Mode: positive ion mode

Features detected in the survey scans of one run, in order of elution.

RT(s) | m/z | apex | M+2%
870 | 448.381 | 3.5e1 | -
870 | 517.435 | 3.3e1 | -
871 | 498.399 | 5.7e1 | -
871 | 439.387 | 5.1e1 | -
871 | 556.442 | 5.0e1 | -
871 | 490.433 | 4.9e1 | -
871 | 426.403 | 4.7e1 | -
871 | 451.399 | 4.3e1 | -
871 | 532.467 | 3.3e1 | -
871 | 496.422 | 5.4e1 | -
872 | 450.395 | 7.5e1 | -
872 | 746.560 | 5.6e1 | -
872 | 366.312 | 5.2e1 | -
872 | 477.411 | 4.4e1 | -
872 | 284.910 | 3.9e1 | -
872 | 399.311 | 3.8e1 | -
872 | 510.484 | 3.7e1 | -
872 | 590.551 | 3.4e1 | -
872 | 571.451 | 5.1e1 | -
872 | 507.445 | 4.3e1 | -
872 | 550.534 | 3.0e1 | -
873 | 445.324 | 5.0e1 | -
873 | 524.509 | 3.0e1 | -
873 | 410.350 | 6.8e1 | -
873 | 186.980 | 6.7e1 | -
873 | 572.426 | 5.9e1 | -
873 | 408.358 | 5.7e1 | -
873 | 450.402 | 5.6e1 | -
873 | 453.410 | 5.3e1 | -
873 | 542.424 | 4.3e1 | -
873 | 377.316 | 4.0e1 | -
873 | 562.523 | 4.0e1 | -
873 | 505.439 | 3.7e1 | -
873 | 171.986 | 3.0e1 | -
874 | 466.430 | 7.4e1 | -
874 | 436.390 | 4.4e1 | -
874 | 538.526 | 3.7e1 | -
874 | 566.550 | 3.6e1 | -
874 | 522.475 | 3.5e1 | -
874 | 549.500 | 3.1e1 | -
874 | 480.446 | 5.9e1 | -
874 | 421.343 | 5.5e1 | -
874 | 498.399 | 5.2e1 | -
874 | 394.339 | 3.6e1 | -
874 | 516.434 | 3.6e1 | -
874 | 586.459 | 3.2e1 | -
874 | 144.983 | 3.1e1 | -
874 | 608.598 | 3.0e1 | -
875 | 614.480 | 1.1e2 | -
875 | 139.924 | 6.1e1 | -
875 | 423.342 | 5.8e1 | -
875 | 479.431 | 4.7e1 | -
875 | 491.429 | 4.4e1 | -
875 | 434.363 | 3.6e1 | -
875 | 433.348 | 3.6e1 | -
875 | 629.507 | 3.0e1 | -
875 | 115.964 | 5.2e1 | -
875 | 422.362 | 5.0e1 | -
875 | 190.977 | 4.1e1 | -
875 | 672.519 | 4.0e1 | -
876 | 484.385 | 8.4e1 | -
876 | 180.951 | 4.7e1 | -
876 | 616.460 | 4.6e1 | -
876 | 508.469 | 4.1e1 | -
876 | 588.529 | 3.3e1 | -
876 | 367.182 | 3.1e1 | -
876 | 546.495 | 3.0e1 | -
877 | 658.501 | 9.6e1 | -
877 | 379.305 | 4.8e1 | -
877 | 411.354 | 3.5e1 | -
877 | 499.400 | 3.5e1 | -
877 | 564.532 | 3.2e1 | -
877 | 429.304 | 3.1e1 | -
878 | 548.485 | 4.8e1 | -
878 | 571.465 | 4.6e1 | -
878 | 528.409 | 8.4e1 | -
878 | 496.426 | 6.6e1 | -
878 | 469.443 | 4.0e1 | -
878 | 604.568 | 3.5e1 | -
878 | 448.380 | 3.5e1 | -
878 | 540.539 | 3.3e1 | -
879 | 518.466 | 4.6e1 | -
879 | 790.579 | 3.8e1 | -
879 | 499.392 | 3.1e1 | -
879 | 144.983 | 3.0e1 | -
879 | 452.407 | 1.1e2 | -
879 | 426.398 | 4.8e1 | -
879 | 518.452 | 4.6e1 | -
879 | 443.328 | 4.5e1 | -
879 | 467.426 | 4.5e1 | -
879 | 435.365 | 3.8e1 | -
879 | 377.321 | 3.1e1 | -
880 | 702.538 | 6.5e1 | -
880 | 445.322 | 5.0e1 | -
880 | 396.329 | 4.8e1 | -
880 | 505.450 | 3.9e1 | -
880 | 380.325 | 3.3e1 | -
880 | 455.437 | 3.3e1 | -
880 | 335.271 | 4.7e1 | -
880 | 489.406 | 4.4e1 | -
